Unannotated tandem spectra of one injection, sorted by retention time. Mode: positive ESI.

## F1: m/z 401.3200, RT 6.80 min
high (20-100%): m/z 201.097; 269.038; 299.199; 300.167; 301.178; 371.791; 383.248; 384.155; 392.303
mid (5-20%): m/z 157.046; 183.100; 194.883; 199.212; 200.076; 215.090; 243.133; 255.314; 263.134; 311.154; 314.300; 329.127; 329.984; 338.277; 341.370; 343.389; 354.729; 356.221; 357.232; 358.099; 358.871; 360.885; 365.278; 369.103; 374.151; 384.983
low (0-5%): m/z 348.408

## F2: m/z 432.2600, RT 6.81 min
high (20-100%): m/z 98.985; 208.955; 210.952; 331.134; 387.197
mid (5-20%): m/z 133.088
low (0-5%): m/z 320.923; 414.083

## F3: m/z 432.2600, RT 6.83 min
high (20-100%): m/z 387.181
mid (5-20%): m/z 320.886; 322.867; 415.207
low (0-5%): m/z 377.045; 414.249

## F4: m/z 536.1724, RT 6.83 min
high (20-100%): m/z 149.046; 167.057; 281.054; 299.065; 344.980; 415.041
mid (5-20%): m/z 221.086; 223.066; 239.097; 359.032
low (0-5%): m/z 341.022

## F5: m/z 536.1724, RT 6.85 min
high (20-100%): m/z 281.016; 503.054; 519.066

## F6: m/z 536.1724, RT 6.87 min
high (20-100%): m/z 281.104; 503.106; 519.181
mid (5-20%): m/z 518.044

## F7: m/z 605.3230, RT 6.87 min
high (20-100%): m/z 215.146; 223.055; 271.208; 279.117; 335.180; 605.320
mid (5-20%): m/z 101.033; 159.082; 176.995; 213.166; 215.085; 243.176; 251.995; 297.126; 343.091; 402.787; 440.909; 448.129; 456.421; 506.117; 591.043
low (0-5%): m/z 126.912; 326.799; 385.308; 484.513

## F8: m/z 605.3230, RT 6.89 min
high (20-100%): m/z 271.225; 279.157; 335.172; 493.288; 549.384
mid (5-20%): m/z 215.206; 223.108; 241.169; 243.260; 297.143; 353.270; 543.487; 587.139; 588.293

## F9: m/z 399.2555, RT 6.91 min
high (20-100%): m/z 143.012; 199.075; 299.164
mid (5-20%): m/z 98.985; 101.097
low (0-5%): m/z 213.057; 399.250

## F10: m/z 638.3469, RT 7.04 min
high (20-100%): m/z 581.413; 582.357; 621.466
mid (5-20%): m/z 578.805; 583.286; 595.280; 616.908; 620.500
low (0-5%): m/z 283.303; 517.165; 554.363; 557.010; 596.277

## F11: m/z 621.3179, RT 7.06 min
high (20-100%): m/z 271.208; 433.158; 509.190; 621.316
mid (5-20%): m/z 215.145; 223.054; 279.117; 335.180; 453.128; 565.254
low (0-5%): m/z 147.119; 159.083; 193.043; 197.134; 199.903; 213.166; 241.064; 241.196; 243.177; 244.998; 295.112; 377.097; 560.328

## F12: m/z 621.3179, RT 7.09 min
high (20-100%): m/z 335.124; 509.158; 565.222; 621.319
mid (5-20%): m/z 241.258; 271.204; 279.117; 433.140; 453.101
low (0-5%): m/z 215.166; 566.307

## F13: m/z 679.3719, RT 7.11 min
high (20-100%): m/z 661.211; 662.496
mid (5-20%): m/z 336.973; 393.124; 412.297; 499.250; 508.990; 533.253; 583.106; 590.829; 594.408; 605.246; 621.020; 623.450; 634.532; 635.311; 637.444; 646.023; 648.138; 652.091; 659.650
low (0-5%): m/z 402.182; 636.333

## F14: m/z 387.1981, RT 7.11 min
high (20-100%): m/z 331.134
mid (5-20%): m/z 175.017; 231.081; 275.071; 387.198

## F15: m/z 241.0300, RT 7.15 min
high (20-100%): m/z 95.087; 97.102; 107.086; 109.102; 121.102; 123.118; 135.118; 185.135; 191.182; 223.149; 223.171; 223.207

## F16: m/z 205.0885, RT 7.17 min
high (20-100%): m/z 135.131; 149.044; 177.168; 187.204
mid (5-20%): m/z 109.008; 123.165; 159.040; 163.973

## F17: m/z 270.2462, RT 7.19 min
high (20-100%): m/z 235.186; 252.212; 253.191
mid (5-20%): m/z 186.200; 217.137

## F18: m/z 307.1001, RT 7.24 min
high (20-100%): m/z 115.046; 149.023; 170.143; 247.092; 251.209; 275.235; 289.251; 290.223
mid (5-20%): m/z 121.099; 135.050; 177.177; 192.192; 209.253; 218.182; 219.141; 231.181; 239.183; 243.257; 245.260; 250.143; 261.127; 263.261; 271.302; 288.341; 298.266
low (0-5%): m/z 113.133; 213.129; 233.115; 235.195; 244.085; 248.120; 253.256; 264.267; 264.957

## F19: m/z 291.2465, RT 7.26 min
high (20-100%): m/z 151.195; 179.110; 273.271
mid (5-20%): m/z 133.100; 193.189; 213.101; 229.205; 231.261; 233.226; 250.188; 263.245; 274.221; 282.957; 291.242
low (0-5%): m/z 249.216

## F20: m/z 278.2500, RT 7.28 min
high (20-100%): m/z 243.175; 261.209
mid (5-20%): m/z 260.254
low (0-5%): m/z 177.202; 222.228

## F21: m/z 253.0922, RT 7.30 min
high (20-100%): m/z 177.069; 217.173; 235.232
mid (5-20%): m/z 175.037; 179.231; 191.184; 193.152; 195.179; 197.193; 209.170; 211.189; 221.251
low (0-5%): m/z 192.179

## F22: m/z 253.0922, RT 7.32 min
high (20-100%): m/z 174.962; 193.092; 194.946; 197.146; 217.158; 235.132
mid (5-20%): m/z 137.146; 176.980; 189.136; 207.130; 211.056; 218.271; 221.250
low (0-5%): m/z 123.082; 133.030; 225.018

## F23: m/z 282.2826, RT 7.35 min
high (20-100%): m/z 247.290; 265.215
mid (5-20%): m/z 246.308; 264.277
low (0-5%): m/z 137.168; 266.104

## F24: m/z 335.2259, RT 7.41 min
high (20-100%): m/z 177.129; 195.189; 317.197; 318.189
mid (5-20%): m/z 85.104; 133.121; 141.053; 149.061; 203.250; 205.078; 223.069; 229.219; 233.123; 247.199; 251.203; 261.197; 271.226; 274.299; 275.177; 278.265; 279.086; 289.286; 290.181; 291.097; 291.951; 293.329; 307.315
low (0-5%): m/z 201.070; 219.170; 288.171

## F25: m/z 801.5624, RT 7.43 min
high (20-100%): m/z 219.086; 784.417
mid (5-20%): m/z 679.738; 728.387; 782.328; 782.969; 792.189
low (0-5%): m/z 531.365; 764.015

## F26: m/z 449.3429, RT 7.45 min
high (20-100%): m/z 393.095; 431.239; 432.297; 440.729
mid (5-20%): m/z 120.925; 179.073; 221.161; 235.204; 242.124; 278.178; 337.415; 350.425; 357.228; 359.962; 385.835; 386.963; 390.319; 391.196; 399.273; 405.088; 406.103; 407.346; 413.417; 428.201
low (0-5%): m/z 227.011; 263.043; 311.911; 361.399; 363.247; 365.176; 423.022

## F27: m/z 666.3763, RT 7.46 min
high (20-100%): m/z 433.159; 509.190; 621.315
mid (5-20%): m/z 140.963; 223.053; 271.208; 279.117; 305.032; 391.965; 453.127; 495.854; 576.934
low (0-5%): m/z 165.201; 341.923; 377.791; 379.450; 430.167; 439.818; 558.754; 597.707

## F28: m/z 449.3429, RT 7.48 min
high (20-100%): m/z 393.072; 431.147; 432.094; 433.192
mid (5-20%): m/z 239.167; 319.166; 344.977; 351.213; 364.989; 389.257; 391.124; 397.956; 403.399; 405.918; 407.124; 413.281; 423.940; 440.855
low (0-5%): m/z 85.030; 284.933; 305.107; 316.220; 386.851; 421.351; 425.796

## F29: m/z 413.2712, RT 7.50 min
high (20-100%): m/z 269.221; 301.074; 395.312; 396.091
mid (5-20%): m/z 185.064; 189.105; 208.943; 211.128; 219.159; 225.198; 228.142; 231.051; 233.253; 243.088; 245.260; 255.139; 273.271; 279.317; 281.243; 299.300; 305.072; 309.200; 311.060; 313.227; 323.258; 331.237; 339.343; 350.087; 352.968; 359.317; 365.174; 369.029; 377.306; 379.688; 396.776; 402.178

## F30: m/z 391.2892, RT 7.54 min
high (20-100%): m/z 148.984; 166.985; 279.134; 373.138
mid (5-20%): m/z 261.112; 334.682; 335.313; 374.158
low (0-5%): m/z 355.256

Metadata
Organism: Mus musculus
Instrument: LTQ Orbitrap Velos
Preparation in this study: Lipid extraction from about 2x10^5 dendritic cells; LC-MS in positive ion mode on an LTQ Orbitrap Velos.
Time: 8 h
Method: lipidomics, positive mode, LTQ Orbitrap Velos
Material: dendritic cells
Treatment: West Nile virus wild type (WNV-NY)
Dataset: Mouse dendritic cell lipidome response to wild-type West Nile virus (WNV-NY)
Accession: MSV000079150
